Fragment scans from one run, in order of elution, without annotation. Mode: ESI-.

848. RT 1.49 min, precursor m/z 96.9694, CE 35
78.959[1.00]
79.957[0.66]
75.940[0.03]
64.967[0.03]
81.014[0.03]

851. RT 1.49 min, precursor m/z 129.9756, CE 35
61.988[1.00]
111.136[0.03]
54.909[0.02]
62.996[0.02]

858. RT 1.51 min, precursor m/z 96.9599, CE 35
96.960[1.00]
78.959[0.87]
79.957[0.52]
55.402[0.03]
74.587[0.03]

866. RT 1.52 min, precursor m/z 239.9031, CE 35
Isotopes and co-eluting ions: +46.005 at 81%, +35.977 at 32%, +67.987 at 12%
222.823[1.00]
97.030[0.98]
236.162[0.95]
220.973[0.94]
209.786[0.89]
224.247[0.83]
113.077[0.80]

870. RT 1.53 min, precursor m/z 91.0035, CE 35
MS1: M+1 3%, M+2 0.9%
83.094[1.00]
87.077[0.98]
64.731[0.88]
76.406[0.86]

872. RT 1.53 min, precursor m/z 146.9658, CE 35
61.988[1.00]
129.019[0.03]
85.029[0.02]
101.024[0.02]
57.034[0.01]

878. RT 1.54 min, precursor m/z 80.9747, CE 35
59.688[1.00]
60.297[0.99]

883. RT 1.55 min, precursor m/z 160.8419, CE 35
160.842[1.00]
92.928[0.33]
153.982[0.29]
68.982[0.25]
55.018[0.24]
61.988[0.24]

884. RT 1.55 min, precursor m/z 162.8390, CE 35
162.839[1.00]
115.028[0.26]
94.941[0.25]
101.051[0.25]
51.007[0.24]
125.961[0.23]

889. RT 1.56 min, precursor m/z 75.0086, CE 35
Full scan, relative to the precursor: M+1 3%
75.008[1.00]
69.575[0.09]

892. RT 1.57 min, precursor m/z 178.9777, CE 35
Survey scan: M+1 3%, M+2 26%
134.988[1.00]
90.998[0.96]
178.977[0.17]
104.109[0.14]
115.921[0.13]
86.028[0.12]

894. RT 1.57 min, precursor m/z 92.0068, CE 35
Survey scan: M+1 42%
62.942[1.00]
62.931[0.98]
65.836[0.90]
52.173[0.89]
56.655[0.88]
50.635[0.85]

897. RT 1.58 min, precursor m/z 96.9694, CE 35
78.959[1.00]
79.957[0.58]
59.893[0.04]
66.013[0.03]
56.992[0.03]

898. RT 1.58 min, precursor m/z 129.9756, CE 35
61.988[1.00]
63.853[0.02]
63.434[0.02]
67.576[0.02]

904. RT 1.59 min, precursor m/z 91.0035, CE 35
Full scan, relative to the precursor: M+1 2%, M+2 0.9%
61.126[1.00]
62.191[0.90]
54.509[0.87]
83.869[0.83]
65.963[0.76]

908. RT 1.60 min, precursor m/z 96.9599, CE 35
96.960[1.00]
78.959[0.74]
79.957[0.48]
72.986[0.03]

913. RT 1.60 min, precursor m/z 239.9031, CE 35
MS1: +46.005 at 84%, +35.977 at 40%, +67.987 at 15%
126.962[1.00]
95.925[0.96]
52.915[0.92]

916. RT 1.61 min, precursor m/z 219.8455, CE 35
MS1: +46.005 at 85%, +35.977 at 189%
129.867[1.00]
219.845[0.33]
67.060[0.24]
108.932[0.21]

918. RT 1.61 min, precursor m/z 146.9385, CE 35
61.988[1.00]

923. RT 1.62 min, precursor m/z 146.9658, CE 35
61.988[1.00]
101.024[0.01]

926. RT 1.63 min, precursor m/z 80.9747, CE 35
67.563[1.00]
62.624[0.94]
65.924[0.90]
56.831[0.87]
70.983[0.83]

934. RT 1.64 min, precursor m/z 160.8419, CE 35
160.842[1.00]
123.372[0.24]
110.341[0.22]
98.179[0.22]
110.234[0.21]
53.282[0.21]
65.665[0.20]
128.476[0.20]
92.760[0.20]
54.264[0.19]

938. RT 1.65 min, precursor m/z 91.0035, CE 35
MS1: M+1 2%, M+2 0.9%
68.132[1.00]
75.435[0.96]
67.303[0.96]
50.503[0.93]

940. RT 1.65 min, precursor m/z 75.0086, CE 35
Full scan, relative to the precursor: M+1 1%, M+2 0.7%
75.008[1.00]
59.338[0.09]

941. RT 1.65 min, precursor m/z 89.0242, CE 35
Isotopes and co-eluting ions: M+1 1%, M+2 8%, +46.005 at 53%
89.024[1.00]
59.013[0.15]
52.380[0.14]
59.012[0.13]
76.269[0.13]
50.750[0.12]

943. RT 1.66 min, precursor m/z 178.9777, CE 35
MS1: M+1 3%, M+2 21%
90.998[1.00]
134.988[0.92]
173.543[0.16]
140.194[0.13]
96.348[0.10]
51.119[0.10]
59.917[0.09]

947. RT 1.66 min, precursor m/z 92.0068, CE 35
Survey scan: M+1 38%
83.104[1.00]
67.073[0.96]
59.976[0.89]
55.915[0.80]

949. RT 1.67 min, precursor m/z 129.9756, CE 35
61.988[1.00]
111.020[0.03]
62.934[0.02]
63.084[0.02]
50.989[0.02]

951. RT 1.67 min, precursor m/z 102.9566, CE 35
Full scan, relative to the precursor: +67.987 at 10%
65.062[1.00]
55.237[0.92]
68.780[0.87]
71.843[0.86]
72.999[0.84]
57.275[0.84]
72.800[0.83]
68.619[0.82]
82.016[0.80]

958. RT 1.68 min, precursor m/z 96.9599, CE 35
96.960[1.00]
78.959[0.76]
79.957[0.47]
61.045[0.03]
76.876[0.03]
62.967[0.03]

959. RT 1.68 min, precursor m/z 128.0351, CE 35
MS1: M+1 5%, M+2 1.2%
128.035[1.00]
58.348[0.12]
86.603[0.10]
100.785[0.09]
68.611[0.09]
75.932[0.09]
91.813[0.09]
73.273[0.09]
64.126[0.09]
120.576[0.08]

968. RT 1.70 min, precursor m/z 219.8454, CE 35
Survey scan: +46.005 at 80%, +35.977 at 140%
129.867[1.00]
135.031[0.26]
195.050[0.22]
137.023[0.22]
175.964[0.21]
202.872[0.20]
175.139[0.19]

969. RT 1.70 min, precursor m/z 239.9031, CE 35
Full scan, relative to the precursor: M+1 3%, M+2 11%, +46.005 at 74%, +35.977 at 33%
98.092[1.00]
167.190[0.98]
68.044[0.94]
220.024[0.94]
181.208[0.93]
51.007[0.92]

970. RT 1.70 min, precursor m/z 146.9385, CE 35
61.988[1.00]

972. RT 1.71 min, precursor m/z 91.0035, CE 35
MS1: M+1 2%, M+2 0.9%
57.256[1.00]
70.258[0.90]
51.215[0.82]
75.712[0.82]
84.877[0.78]
55.722[0.76]
78.975[0.75]
51.997[0.75]
57.258[0.73]
50.164[0.72]

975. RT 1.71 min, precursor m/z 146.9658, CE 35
61.988[1.00]

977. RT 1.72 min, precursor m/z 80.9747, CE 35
64.948[1.00]
73.315[0.94]
55.534[0.91]

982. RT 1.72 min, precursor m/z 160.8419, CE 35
160.842[1.00]
104.986[0.36]
78.048[0.32]
83.067[0.32]

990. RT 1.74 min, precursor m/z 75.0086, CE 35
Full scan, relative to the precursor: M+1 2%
75.008[1.00]
62.340[0.08]
60.173[0.08]
67.590[0.08]
64.619[0.07]
66.259[0.07]

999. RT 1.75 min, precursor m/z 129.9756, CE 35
61.988[1.00]
85.643[0.03]
88.872[0.02]
57.698[0.02]
93.279[0.02]
96.335[0.02]
52.110[0.02]
51.430[0.02]
54.200[0.02]

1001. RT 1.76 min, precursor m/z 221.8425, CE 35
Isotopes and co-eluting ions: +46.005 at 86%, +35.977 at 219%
221.843[1.00]
153.113[0.84]
50.991[0.82]
54.062[0.78]
119.110[0.72]
54.053[0.69]

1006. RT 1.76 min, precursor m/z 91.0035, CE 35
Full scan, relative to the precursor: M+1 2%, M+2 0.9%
52.534[1.00]
62.663[0.96]
86.538[0.95]

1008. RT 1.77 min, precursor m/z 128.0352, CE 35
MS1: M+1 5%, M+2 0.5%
128.035[1.00]
105.941[0.10]
52.880[0.08]
63.247[0.08]
66.634[0.08]
63.217[0.08]
71.767[0.08]
58.138[0.08]
51.350[0.08]
70.221[0.07]

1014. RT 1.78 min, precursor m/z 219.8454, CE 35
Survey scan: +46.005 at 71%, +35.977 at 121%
129.867[1.00]
219.845[0.70]
135.031[0.59]
130.875[0.46]
61.988[0.44]
101.941[0.41]
81.081[0.29]

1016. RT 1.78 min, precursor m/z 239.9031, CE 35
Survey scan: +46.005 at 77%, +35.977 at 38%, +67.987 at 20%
163.161[1.00]
135.155[0.89]
223.012[0.84]
64.013[0.83]
66.951[0.82]

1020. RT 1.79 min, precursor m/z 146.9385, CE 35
61.988[1.00]

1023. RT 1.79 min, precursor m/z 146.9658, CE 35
61.988[1.00]

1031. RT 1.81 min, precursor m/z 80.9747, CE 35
67.833[1.00]
77.085[0.99]
67.320[0.97]
77.342[0.90]
55.032[0.87]

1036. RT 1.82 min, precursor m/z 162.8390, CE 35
162.839[1.00]
154.660[0.41]
76.434[0.40]
82.600[0.40]
84.228[0.39]
90.334[0.38]
132.791[0.36]
150.583[0.35]
125.249[0.35]
94.990[0.34]

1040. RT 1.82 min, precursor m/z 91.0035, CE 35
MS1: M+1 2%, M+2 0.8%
72.317[1.00]
58.493[0.91]
65.089[0.89]
60.657[0.83]
62.185[0.82]
72.697[0.78]
64.595[0.78]
66.120[0.76]
64.714[0.72]
53.913[0.72]

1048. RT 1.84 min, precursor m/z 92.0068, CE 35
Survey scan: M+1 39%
65.708[1.00]
74.285[0.91]
65.846[0.89]
81.425[0.87]
51.284[0.87]
62.639[0.83]
60.052[0.81]
67.702[0.80]
86.350[0.75]

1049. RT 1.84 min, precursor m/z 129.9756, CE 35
61.988[1.00]
93.057[0.02]
88.251[0.02]
65.767[0.02]
94.573[0.02]
52.943[0.02]
115.200[0.02]

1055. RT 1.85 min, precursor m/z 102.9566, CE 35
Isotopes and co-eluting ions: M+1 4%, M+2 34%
68.913[1.00]
55.982[1.00]
53.412[0.94]
68.870[0.93]
82.172[0.90]
83.126[0.86]

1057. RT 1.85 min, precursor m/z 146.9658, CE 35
61.988[1.00]

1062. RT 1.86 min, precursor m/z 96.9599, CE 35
96.960[1.00]
78.959[0.71]
79.957[0.57]
73.594[0.03]
79.381[0.03]
80.420[0.03]
74.674[0.03]
70.218[0.03]
79.705[0.03]
52.163[0.03]

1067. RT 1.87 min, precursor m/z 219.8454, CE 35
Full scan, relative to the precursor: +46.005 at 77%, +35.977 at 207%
129.867[1.00]
219.845[0.44]
148.191[0.33]
103.000[0.31]
145.930[0.30]

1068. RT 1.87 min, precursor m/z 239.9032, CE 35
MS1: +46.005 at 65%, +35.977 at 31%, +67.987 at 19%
221.842[1.00]
71.013[0.77]
68.882[0.76]
189.173[0.74]
231.773[0.73]
160.041[0.72]
68.998[0.70]

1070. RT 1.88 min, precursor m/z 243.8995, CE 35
61.988[1.00]
197.906[0.18]
114.056[0.08]
187.178[0.06]

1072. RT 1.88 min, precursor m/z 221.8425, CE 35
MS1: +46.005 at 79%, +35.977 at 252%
149.988[1.00]
150.002[0.77]
149.974[0.76]
93.091[0.72]
142.003[0.61]
68.940[0.57]

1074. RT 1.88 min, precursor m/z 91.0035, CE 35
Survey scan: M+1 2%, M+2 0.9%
69.216[1.00]
88.323[0.96]
61.230[0.92]
54.316[0.92]
57.448[0.88]
63.092[0.82]

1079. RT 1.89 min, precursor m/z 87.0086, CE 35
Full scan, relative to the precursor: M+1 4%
87.008[1.00]
54.734[0.74]
69.495[0.72]
50.794[0.72]
70.221[0.71]

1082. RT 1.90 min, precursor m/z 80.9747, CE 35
72.216[1.00]
60.227[0.89]
75.052[0.86]
53.068[0.86]
79.408[0.75]

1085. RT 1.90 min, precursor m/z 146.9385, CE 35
61.988[1.00]

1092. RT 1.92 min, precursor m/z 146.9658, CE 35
61.988[1.00]

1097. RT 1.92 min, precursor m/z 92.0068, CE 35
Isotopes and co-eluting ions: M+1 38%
75.056[1.00]
84.362[0.81]
64.143[0.81]
84.253[0.80]
57.647[0.76]

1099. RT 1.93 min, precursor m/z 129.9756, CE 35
61.988[1.00]
116.993[0.02]
55.017[0.02]
82.973[0.02]

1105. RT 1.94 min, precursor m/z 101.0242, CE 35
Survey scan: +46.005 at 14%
68.672[1.00]
78.094[0.96]
73.675[0.94]
65.789[0.80]
60.206[0.74]

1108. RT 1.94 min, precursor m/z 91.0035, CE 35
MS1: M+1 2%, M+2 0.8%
86.113[1.00]
78.947[0.98]
50.756[0.88]
68.070[0.82]
64.245[0.81]

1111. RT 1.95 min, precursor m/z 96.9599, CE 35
96.960[1.00]
78.959[0.64]
79.957[0.55]
71.152[0.03]
54.164[0.03]
52.248[0.03]

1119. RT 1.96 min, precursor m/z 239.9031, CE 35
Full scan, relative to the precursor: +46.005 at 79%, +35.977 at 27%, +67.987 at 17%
196.102[1.00]
57.682[0.88]
62.308[0.87]
119.807[0.87]
153.210[0.86]
110.234[0.85]
66.004[0.84]
111.268[0.83]
117.016[0.81]
82.428[0.80]

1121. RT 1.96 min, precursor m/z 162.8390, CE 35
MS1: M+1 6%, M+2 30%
162.839[1.00]
100.871[0.24]
51.027[0.22]
50.954[0.20]

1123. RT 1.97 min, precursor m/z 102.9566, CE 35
87.291[1.00]
66.972[0.99]
52.979[0.99]
71.745[0.96]
62.816[0.83]
80.193[0.80]

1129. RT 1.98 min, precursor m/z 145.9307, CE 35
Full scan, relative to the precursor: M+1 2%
61.988[1.00]
128.028[0.35]
53.893[0.31]
109.143[0.31]

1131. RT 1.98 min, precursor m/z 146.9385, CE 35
61.988[1.00]

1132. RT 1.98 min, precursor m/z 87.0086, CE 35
74.813[1.00]
54.570[0.96]
57.197[0.83]
70.772[0.81]

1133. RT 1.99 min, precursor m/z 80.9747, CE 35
56.482[1.00]
77.455[0.95]
68.888[0.90]

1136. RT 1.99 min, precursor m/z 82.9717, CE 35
51.687[1.00]
63.380[0.99]
57.671[0.87]

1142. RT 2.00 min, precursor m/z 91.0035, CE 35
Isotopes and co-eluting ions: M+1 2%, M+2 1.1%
50.079[1.00]
63.846[0.91]
57.868[0.91]
55.547[0.75]

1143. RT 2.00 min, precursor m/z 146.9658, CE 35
61.988[1.00]

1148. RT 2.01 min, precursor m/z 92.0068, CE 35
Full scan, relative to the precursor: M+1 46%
65.014[1.00]
52.850[0.92]
78.672[0.84]
55.245[0.83]
82.316[0.78]
70.526[0.77]
89.583[0.74]
56.799[0.71]

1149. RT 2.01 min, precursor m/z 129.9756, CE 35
61.988[1.00]
53.029[0.03]
80.996[0.02]
80.898[0.02]

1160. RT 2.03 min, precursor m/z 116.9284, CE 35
99.925[1.00]
116.928[0.79]
73.029[0.06]
75.939[0.02]

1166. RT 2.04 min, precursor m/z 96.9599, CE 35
96.960[1.00]
78.959[0.59]
79.957[0.53]
70.240[0.03]
69.731[0.03]
54.273[0.03]
73.427[0.03]
53.122[0.03]
76.122[0.03]
67.770[0.03]

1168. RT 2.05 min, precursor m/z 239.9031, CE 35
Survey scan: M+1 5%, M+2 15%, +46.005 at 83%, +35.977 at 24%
106.000[1.00]
85.056[1.00]
154.946[0.91]
212.200[0.84]

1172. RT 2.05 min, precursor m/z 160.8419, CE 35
160.842[1.00]
83.138[0.44]
76.848[0.43]
110.298[0.41]
58.151[0.40]
62.934[0.40]
81.049[0.38]
58.609[0.37]
65.190[0.37]
80.728[0.35]

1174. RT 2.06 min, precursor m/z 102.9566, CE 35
53.083[1.00]
76.519[0.93]
55.257[0.80]
64.534[0.79]
53.446[0.75]
64.702[0.73]

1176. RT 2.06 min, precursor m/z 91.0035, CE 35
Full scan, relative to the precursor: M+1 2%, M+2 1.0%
72.914[1.00]
61.930[0.94]
59.884[0.87]
56.073[0.86]

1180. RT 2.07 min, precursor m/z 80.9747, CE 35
58.071[1.00]
79.462[0.87]

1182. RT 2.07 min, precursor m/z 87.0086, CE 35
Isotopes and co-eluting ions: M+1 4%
69.087[1.00]
67.089[0.86]
68.037[0.85]
52.005[0.81]

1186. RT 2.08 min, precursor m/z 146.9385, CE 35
61.988[1.00]

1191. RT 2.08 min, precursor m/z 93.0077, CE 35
79.991[1.00]
91.079[0.92]
62.953[0.91]
86.117[0.90]
72.875[0.88]
68.910[0.83]
67.042[0.80]
87.070[0.80]
69.069[0.80]
57.933[0.79]

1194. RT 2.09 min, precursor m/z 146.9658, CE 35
61.988[1.00]

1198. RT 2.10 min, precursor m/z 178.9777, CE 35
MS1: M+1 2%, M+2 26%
90.998[1.00]
134.988[0.90]
110.027[0.15]
88.093[0.12]

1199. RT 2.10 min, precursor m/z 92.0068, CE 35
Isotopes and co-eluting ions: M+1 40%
57.600[1.00]
71.612[1.00]
88.690[0.95]
62.948[0.93]
68.833[0.84]

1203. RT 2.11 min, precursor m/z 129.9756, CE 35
61.988[1.00]
68.437[0.03]
77.205[0.03]
108.786[0.03]
120.170[0.03]
60.717[0.03]

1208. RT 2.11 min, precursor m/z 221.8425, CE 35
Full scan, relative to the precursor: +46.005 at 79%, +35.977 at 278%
101.940[1.00]
150.003[0.59]
215.801[0.57]
149.990[0.57]
149.984[0.57]
153.031[0.56]
148.938[0.54]
104.869[0.52]
55.051[0.46]

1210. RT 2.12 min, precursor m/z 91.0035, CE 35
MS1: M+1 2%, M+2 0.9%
73.789[1.00]
81.766[0.98]

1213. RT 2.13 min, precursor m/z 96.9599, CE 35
96.960[1.00]
78.959[0.61]
79.957[0.50]
76.872[0.03]

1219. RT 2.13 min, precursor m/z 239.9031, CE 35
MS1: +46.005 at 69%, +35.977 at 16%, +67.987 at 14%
123.877[1.00]
91.718[0.40]
85.272[0.39]
114.392[0.36]
51.944[0.36]
203.815[0.34]
54.826[0.32]
65.791[0.32]
55.801[0.30]

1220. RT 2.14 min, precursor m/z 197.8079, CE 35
162.839[1.00]
160.842[0.33]
61.988[0.26]
197.807[0.24]
65.986[0.09]
91.912[0.09]
64.046[0.08]
81.869[0.07]
79.059[0.07]
51.950[0.07]

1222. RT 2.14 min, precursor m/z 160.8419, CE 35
118.995[1.00]
82.015[1.00]
53.043[0.97]
56.080[0.82]

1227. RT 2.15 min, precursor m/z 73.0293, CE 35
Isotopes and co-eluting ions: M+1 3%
73.029[1.00]
67.568[0.29]
53.244[0.28]
60.321[0.25]

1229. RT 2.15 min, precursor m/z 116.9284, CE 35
73.029[1.00]
99.008[0.07]
99.926[0.02]
116.928[0.02]

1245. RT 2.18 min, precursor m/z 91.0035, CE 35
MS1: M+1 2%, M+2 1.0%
50.223[1.00]
83.707[0.79]
75.169[0.76]
72.348[0.74]
67.154[0.74]

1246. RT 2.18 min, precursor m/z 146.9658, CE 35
61.988[1.00]
59.013[0.03]
108.871[0.01]
87.107[0.01]

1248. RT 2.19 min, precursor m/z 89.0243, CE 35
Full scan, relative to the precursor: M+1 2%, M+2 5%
89.024[1.00]
62.823[0.18]
70.101[0.18]
54.646[0.18]
86.173[0.17]
59.492[0.16]

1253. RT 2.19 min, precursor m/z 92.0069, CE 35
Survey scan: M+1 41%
84.035[1.00]
88.840[0.93]

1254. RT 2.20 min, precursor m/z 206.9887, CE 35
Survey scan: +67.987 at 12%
139.001[1.00]
118.993[0.58]
162.983[0.47]
75.003[0.38]
101.941[0.31]
162.925[0.26]
119.009[0.17]
127.870[0.16]
162.999[0.15]
202.938[0.13]

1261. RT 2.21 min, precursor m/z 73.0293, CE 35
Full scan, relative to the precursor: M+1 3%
73.029[1.00]
67.258[0.21]

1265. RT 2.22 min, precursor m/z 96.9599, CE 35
96.960[1.00]
79.957[0.59]
78.959[0.49]
82.011[0.03]
87.884[0.03]
53.966[0.03]
55.083[0.03]
58.990[0.03]

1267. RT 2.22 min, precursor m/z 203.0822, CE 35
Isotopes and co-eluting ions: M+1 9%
118.023[1.00]
61.988[0.80]
117.019[0.62]
191.000[0.61]
83.072[0.55]

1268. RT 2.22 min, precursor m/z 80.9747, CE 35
56.119[1.00]
68.192[0.87]
61.854[0.86]
57.616[0.84]

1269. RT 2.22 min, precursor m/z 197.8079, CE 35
162.839[1.00]
160.842[0.49]
61.988[0.36]
197.808[0.35]
106.971[0.11]
171.075[0.11]
72.099[0.11]
169.893[0.10]
78.951[0.10]
146.955[0.10]

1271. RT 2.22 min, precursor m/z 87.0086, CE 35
61.124[1.00]
74.678[0.91]

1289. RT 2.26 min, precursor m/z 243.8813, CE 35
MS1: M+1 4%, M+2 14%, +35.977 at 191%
127.870[1.00]
61.988[0.26]
182.083[0.05]
116.138[0.05]
217.229[0.04]
191.099[0.04]
53.907[0.04]
88.886[0.04]

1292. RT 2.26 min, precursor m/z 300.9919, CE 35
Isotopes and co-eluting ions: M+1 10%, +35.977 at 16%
139.001[1.00]
300.992[0.97]
185.884[0.69]
188.999[0.50]
265.034[0.40]
132.899[0.34]
294.774[0.33]
189.978[0.30]

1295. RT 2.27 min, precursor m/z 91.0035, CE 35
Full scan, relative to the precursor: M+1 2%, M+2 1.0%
56.479[1.00]
59.436[0.96]
56.200[0.88]
66.589[0.84]
55.927[0.82]

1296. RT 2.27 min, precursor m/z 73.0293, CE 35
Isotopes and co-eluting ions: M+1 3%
52.459[1.00]
71.335[0.97]
52.414[0.92]
60.344[0.83]

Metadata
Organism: Vibrio cholerae
MS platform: Thermo Fusion Orbitrap
This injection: method: rp neg; material: bacterial cells; strain: N16961 background; factor: mutanat; sample source: Bacterial origin
Study: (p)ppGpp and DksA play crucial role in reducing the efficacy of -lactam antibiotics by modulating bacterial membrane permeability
